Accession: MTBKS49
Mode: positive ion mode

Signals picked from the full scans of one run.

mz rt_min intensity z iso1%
226.064 2.33 3.5e2 1 15
186.965 2.42 1.6e2 - -
166.080 2.49 6.4e2 1 15
120.077 2.49 4.0e2 1 11
240.039 2.49 1.2e3 - -
241.046 2.49 2.2e2 1 22
158.958 2.53 1.8e2 - -
384.103 2.58 2.7e2 1 19
186.965 2.62 1.5e2 - -
220.112 2.64 1.5e2 - -
206.039 2.70 1.5e2 - -
536.010 2.79 2.3e2 1 24
192.137 2.80 1.4e2 - -
319.128 2.85 3.2e2 1 17
353.065 2.85 2.9e2 - -
335.103 2.85 2.0e2 - -
350.056 2.85 1.6e2 - -
135.099 2.85 1.4e2 - -
191.018 2.86 1.5e2 - -
287.992 2.91 2.5e2 - -
246.969 2.91 2.0e2 - -
287.996 2.92 2.5e2 - -
141.956 2.93 1.4e2 - -
184.980 2.99 1.4e2 - -
477.967 3.05 1.2e3 - -
479.964 3.05 6.9e2 1 21
324.084 3.05 2.6e2 1 22
342.095 3.05 2.5e2 1 16
180.048 3.05 2.3e2 - -
395.007 3.05 1.7e2 1 30
475.969 3.05 1.6e2 - -
180.046 3.06 2.2e2 - -
162.036 3.06 1.8e2 - -
802.107 3.07 3.3e2 1 32
381.062 3.08 1.5e2 - -
188.065 3.14 3.6e2 1 17
205.092 3.14 2.1e2 - -
550.025 3.31 1.1e3 1 24
234.093 3.31 3.6e2 - -
470.071 3.31 2.3e2 - -
467.062 3.31 2.2e2 1 28
310.020 3.31 1.4e2 1 21
414.147 3.32 2.2e3 - -
202.116 3.32 1.1e3 - -
253.104 3.32 4.2e2 - -
548.025 3.32 3.9e2 1 26
416.151 3.32 3.8e2 1 22
1043.129 3.32 3.2e2 1 42
907.258 3.32 3.0e2 1 38
254.098 3.32 2.9e2 1 15
308.020 3.32 2.8e2 - -
203.124 3.32 2.5e2 - -
184.111 3.32 1.6e2 - -
415.156 3.33 4.8e2 - -
381.130 3.33 3.1e2 - -
998.082 3.33 1.8e2 1 43
504.976 3.35 6.8e2 1 22
130.061 3.35 5.5e2 1 15
207.053 3.35 5.3e2 1 17
369.102 3.35 3.0e2 1 20
249.079 3.42 2.5e2 1 11
143.956 3.42 2.4e2 - -
184.982 3.48 1.5e2 - -
117.958 3.55 1.7e2 - -
186.966 3.61 1.4e2 - -
741.208 3.68 5.9e3 1 37
595.152 3.68 2.0e3 1 32
433.100 3.68 1.2e3 1 24
797.130 3.68 3.5e2 1 43
769.162 3.68 2.5e2 2 74
651.074 3.68 2.2e2 - -
440.139 3.68 1.8e2 - -
763.195 3.68 1.7e2 - -
1537.334 3.68 1.5e2 1 71
469.146 3.81 1.9e2 1 32
308.105 3.81 1.5e2 - -
456.139 3.81 1.8e2 - -
330.022 3.83 6.5e2 1 16
328.022 3.83 1.5e2 - -
532.984 3.86 1.4e2 1 32
399.111 3.87 7.7e2 1 25
534.984 3.87 7.2e2 1 25
160.071 3.87 6.8e2 1 16
237.062 3.87 5.0e2 1 17
319.136 3.87 2.5e2 - -
538.983 3.87 1.3e2 - -
207.132 3.95 5.5e2 1 18
409.173 3.95 1.8e2 - -
440.103 3.95 1.3e2 1 47
382.133 4.08 3.0e2 - -
337.071 4.09 1.9e2 - -
383.079 4.09 1.5e2 - -
172.093 4.10 2.5e2 1 12
303.133 4.10 2.0e2 - -
663.133 4.12 1.9e2 - -
193.042 4.14 1.0e3 1 17
380.014 4.14 3.3e2 - -
424.005 4.14 1.8e2 - -
211.055 4.14 1.5e2 - -
338.993 4.14 1.5e2 - -
382.014 4.14 1.4e2 - -
231.968 4.14 2.1e2 1 7
235.621 4.19 4.4e2 - -
237.182 4.19 1.7e2 - -
595.148 4.20 5.4e3 1 34
433.102 4.20 6.9e2 1 27
703.145 4.20 1.5e2 - -
701.167 4.21 3.8e2 - -
973.196 4.21 2.2e2 1 52
231.043 4.21 1.7e2 - -
705.115 4.21 1.5e2 - -
379.044 4.22 3.8e2 - -
381.041 4.22 1.9e2 - -
340.149 4.22 1.9e2 - -
345.108 4.22 1.7e2 - -
381.036 4.23 1.6e2 - -
115.962 4.35 3.3e2 - -
383.133 4.41 1.1e3 1 41
160.041 4.41 2.2e2 - -
206.077 4.41 2.0e2 - -
365.107 4.41 1.9e2 1 19
233.086 4.41 1.3e2 - -
111.016 4.48 2.0e2 - -
207.132 4.49 3.7e2 - -
225.142 4.49 1.6e2 - -
579.151 4.54 6.7e3 1 45
347.160 4.54 4.3e2 - -
959.257 4.54 2.2e2 - -
363.133 4.54 1.5e2 - -
342.206 4.54 1.5e2 - -
433.094 4.55 3.6e3 - -
434.107 4.55 1.1e3 1 23
530.048 4.55 6.4e2 1 25
676.105 4.55 4.4e2 1 33
571.074 4.55 2.4e2 1 30
1214.238 4.55 2.3e2 1 92
681.082 4.55 2.2e2 1 37
1067.179 4.55 2.2e2 1 62
528.049 4.55 1.9e2 - -
717.131 4.55 1.6e2 1 40
287.047 4.55 1.6e2 1 26
674.098 4.55 1.5e2 1 48
694.112 4.55 1.4e2 1 40
503.180 4.60 2.0e2 - -
219.096 4.63 1.4e2 - -
783.293 4.65 1.7e2 - -
346.990 4.73 3.4e2 1 17
355.109 4.74 3.0e2 1 19
394.032 4.82 6.5e2 - -
903.133 4.82 2.8e2 1 49
805.116 4.83 3.9e2 1 48
431.107 4.83 1.9e2 1 18
737.069 4.84 4.0e3 1 34
207.043 4.84 2.1e3 - -
1077.145 4.84 1.8e3 1 49
340.066 4.84 1.2e3 - -
647.111 4.84 1.1e3 1 32
208.065 4.84 1.1e3 - -
225.067 4.84 1.1e3 - -
735.070 4.84 8.6e2 1 47
341.075 4.84 6.7e2 1 18
1075.145 4.84 6.7e2 1 60
363.058 4.84 6.6e2 1 18
703.133 4.84 6.1e2 1 40
339.062 4.84 6.1e2 - -
1417.220 4.84 5.4e2 1 62
323.067 4.84 4.8e2 - -
175.033 4.84 4.4e2 1 13
319.019 4.84 3.6e2 1 23
208.390 4.84 3.6e2 - -
207.977 4.84 3.2e2 - -
1070.145 4.84 3.0e2 1 61
681.148 4.84 2.9e2 - -
373.066 4.84 2.3e2 - -
395.024 4.84 2.3e2 - -
1415.225 4.84 2.0e2 1 72
226.076 4.84 1.9e2 - -
771.084 4.84 1.6e2 - -
633.093 4.84 1.4e2 1 29
679.133 4.84 1.4e2 1 64
715.013 4.84 1.4e2 1 35
207.404 4.85 6.5e2 - -
655.201 4.85 1.7e2 - -
603.052 4.85 1.5e2 1 36
438.021 4.85 4.8e2 1 20
353.007 4.85 3.9e2 1 19
397.002 4.85 3.7e2 - -
436.013 4.85 1.7e2 - -
396.027 4.86 3.1e2 - -
233.966 4.86 1.6e2 - -
763.151 4.86 1.5e2 - -
231.970 4.87 3.1e2 - -
182.185 4.89 3.9e2 1 13
561.148 4.89 1.8e2 1 33
733.086 4.90 1.3e2 - -
737.069 4.91 4.8e3 1 33
207.047 4.91 2.0e3 - -
396.993 4.91 1.4e3 1 22
735.070 4.91 1.1e3 1 41
730.070 4.91 7.0e2 1 42
